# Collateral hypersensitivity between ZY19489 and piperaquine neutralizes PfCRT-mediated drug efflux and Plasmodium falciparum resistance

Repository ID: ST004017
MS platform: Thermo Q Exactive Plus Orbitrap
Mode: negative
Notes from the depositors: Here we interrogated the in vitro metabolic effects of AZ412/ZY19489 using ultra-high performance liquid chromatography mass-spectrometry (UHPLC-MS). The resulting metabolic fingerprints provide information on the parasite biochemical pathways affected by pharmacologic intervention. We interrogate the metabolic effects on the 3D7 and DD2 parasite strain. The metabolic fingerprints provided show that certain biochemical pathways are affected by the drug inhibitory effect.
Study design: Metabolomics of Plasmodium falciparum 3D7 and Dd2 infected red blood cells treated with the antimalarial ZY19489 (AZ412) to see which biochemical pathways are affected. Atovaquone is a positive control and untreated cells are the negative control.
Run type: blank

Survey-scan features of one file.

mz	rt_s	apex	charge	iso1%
406.244	1138	6.7e4	-	-
409.225	1138	6.7e4	-	-
384.313	1138	5.8e4	-	-
423.288	1138	5.3e4	-	-
301.214	1138	5.1e5	1	17
397.309	1138	2.4e5	1	27
383.293	1138	1.6e5	1	21
352.251	1138	7.8e4	-	-
422.293	1138	7.3e4	-	-
411.324	1138	7.1e4	-	-
357.314	1138	6.8e4	-	-
426.343	1138	6.6e4	-	-
382.261	1138	6.0e4	-	-
358.144	1138	5.4e4	-	-
370.261	1139	4.1e5	1	22
452.303	1139	1.0e5	-	-
305.174	1139	8.7e4	-	-
387.324	1139	7.2e4	-	-
346.181	1139	7.2e4	-	-
409.345	1139	6.9e4	-	-
410.293	1139	5.6e4	-	-
429.298	1139	2.1e5	1	25
441.335	1139	1.7e5	1	25
523.413	1139	7.5e4	-	-
453.335	1139	6.3e4	-	-
307.181	1139	5.2e4	-	-
461.184	1140	2.3e5	1	24
255.172	1140	1.7e5	-	-
303.194	1140	1.6e5	-	-
299.151	1140	6.6e4	-	-
292.204	1140	6.1e4	-	-
424.308	1141	3.1e5	1	26
344.209	1141	1.1e5	-	-
387.251	1141	6.4e4	-	-
442.319	1141	5.7e4	-	-
388.246	1141	8.7e4	-	-
497.398	1141	7.4e4	-	-
510.365	1141	6.2e4	-	-
411.240	1141	5.8e4	-	-
318.185	1142	4.4e5	1	16
269.140	1142	1.7e5	-	-
388.234	1142	4.5e5	1	16
293.188	1142	2.6e5	1	19
387.237	1142	2.0e5	1	16
415.356	1142	1.5e5	1	30
565.424	1142	8.6e4	-	-
310.276	1142	7.4e4	-	-
283.156	1142	6.6e4	-	-
254.213	1143	9.3e4	-	-
484.377	1143	6.9e4	-	-
321.214	1143	6.8e4	-	-
330.209	1143	5.6e4	-	-
340.287	1144	9.5e4	-	-
414.299	1144	6.5e4	-	-
327.230	1144	4.2e5	1	17
298.167	1144	1.9e5	-	-
281.188	1144	1.8e5	-	-
262.146	1144	1.3e5	-	-
309.183	1144	1.0e5	-	-
329.210	1144	9.6e4	-	-
352.191	1144	9.4e4	-	-
384.196	1144	7.3e4	-	-
510.393	1144	6.9e4	-	-
388.197	1144	6.8e4	-	-
422.366	1144	5.9e4	-	-
428.387	1144	5.4e4	-	-
363.207	1144	5.3e4	-	-
257.140	1144	5.3e4	-	-
251.214	1145	2.9e5	1	16
376.235	1145	1.4e5	-	-
304.214	1145	9.7e4	-	-
315.182	1145	8.2e4	-	-
329.177	1145	7.2e4	-	-
297.148	1145	7.0e4	-	-
307.042	1145	6.9e4	-	-
293.183	1145	6.4e4	-	-
366.303	1145	4.5e5	1	22
316.233	1145	2.3e5	-	-
291.185	1145	2.2e5	-	-
267.172	1145	1.3e5	-	-
267.209	1145	1.1e5	-	-
386.292	1145	5.7e4	-	-
306.167	1145	5.3e4	-	-
445.188	1146	3.4e5	1	28
308.261	1146	2.3e5	1	19
467.162	1146	1.0e5	-	-
487.257	1146	7.9e4	-	-
482.362	1146	5.6e4	-	-
304.170	1146	1.4e5	-	-
361.228	1146	7.5e4	-	-
397.236	1146	6.5e4	-	-
526.424	1146	5.8e4	-	-
322.276	1146	5.3e4	-	-
369.249	1146	5.1e4	-	-
338.271	1147	5.1e5	1	21
255.209	1147	3.0e5	1	15
324.180	1147	2.8e5	-	-
278.154	1147	2.0e5	-	-
338.165	1147	1.6e5	-	-
511.377	1147	1.3e5	-	-
